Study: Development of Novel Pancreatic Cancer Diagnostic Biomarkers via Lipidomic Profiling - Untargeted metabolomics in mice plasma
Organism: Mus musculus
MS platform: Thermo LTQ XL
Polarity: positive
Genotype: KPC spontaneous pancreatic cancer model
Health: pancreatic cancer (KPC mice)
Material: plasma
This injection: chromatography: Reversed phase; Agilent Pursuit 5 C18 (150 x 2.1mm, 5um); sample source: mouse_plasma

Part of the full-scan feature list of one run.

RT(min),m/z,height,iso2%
12.88,171.098,6.8e5,-
13.15,209.051,1.2e6,-
13.20,393.296,6.1e5,-
13.34,171.098,5.0e5,-
13.44,185.092,1.4e6,-
13.44,83.046,6.9e5,-
13.45,533.524,7.8e6,-
13.50,369.350,4.1e6,-
13.50,171.098,6.1e5,-
13.54,695.571,2.4e6,-
13.54,370.353,1.1e6,-
13.65,171.098,6.3e5,-
13.69,115.014,7.1e5,-
13.90,281.171,3.8e6,-
14.06,83.046,5.5e5,-
14.22,282.174,5.1e5,-
14.24,302.143,1.3e6,-
14.24,143.045,1.3e6,-
14.57,365.301,9.4e5,-
14.71,393.296,7.2e5,-
14.71,414.267,4.8e5,-
14.73,83.046,7.9e5,-
14.83,83.046,5.6e5,-
14.85,413.264,2.0e6,-
14.88,301.140,7.9e6,-
14.88,158.963,5.6e5,-
14.89,171.098,7.0e5,-
14.95,135.101,4.7e5,-
15.04,226.950,7.3e5,-
15.04,83.046,6.2e5,-
15.04,158.963,5.6e5,-
15.37,393.296,5.1e5,-
15.50,672.573,1.9e6,-
15.58,369.350,5.3e6,-
15.59,671.571,3.9e6,-
15.59,226.950,6.1e5,-
15.84,226.950,6.5e5,-
16.00,226.950,6.2e5,-
16.04,561.555,1.7e6,-
16.13,226.950,5.8e5,-
16.13,135.101,4.9e5,-
16.24,370.353,5.0e5,-
16.37,135.101,5.3e5,-
16.38,279.158,1.6e6,-
16.38,259.189,1.5e6,-
16.38,391.282,1.0e6,-
16.45,83.046,5.2e5,-
16.55,79.075,5.0e5,-
16.65,149.023,1.2e6,-
16.66,135.101,5.0e5,-
16.66,79.075,4.9e5,-
16.69,393.296,6.3e5,-
16.75,83.046,4.9e5,-
16.92,414.267,4.6e5,-
16.98,282.174,4.8e5,-
17.29,195.035,6.6e5,-
17.35,466.532,7.3e5,-
17.54,83.046,1.1e6,-
17.55,226.950,3.3e6,-
17.55,90.976,1.2e6,-
17.55,118.122,4.8e5,-
17.56,158.963,2.3e6,-
17.56,362.925,5.1e5,-
17.57,294.938,6.9e5,-
17.58,134.117,5.3e5,-
17.62,288.920,4.9e5,-
17.65,220.933,5.4e5,-
17.73,205.074,5.7e6,-
17.73,189.096,3.5e6,-
17.73,161.065,9.0e5,-
17.73,163.027,4.6e5,-
17.75,145.016,6.3e6,-
17.75,129.039,8.3e5,-
17.75,177.043,7.5e5,-
17.75,274.974,4.7e5,-
17.84,143.045,3.3e5,-
17.94,115.345,3.0e5,-
18.20,195.035,3.3e5,-
18.20,115.346,3.1e5,-
18.28,149.022,4.2e5,-
18.28,115.353,3.0e5,-
18.38,115.351,4.0e5,-
18.58,171.098,2.7e5,-
18.79,199.168,2.3e5,-
18.89,115.350,3.1e5,-
18.95,149.035,5.2e5,-
18.99,171.098,2.2e5,-
19.13,115.343,3.4e5,-
19.19,191.022,2.2e5,-
19.27,115.362,3.9e5,-
19.33,146.005,2.6e5,-
19.58,115.361,3.5e5,-
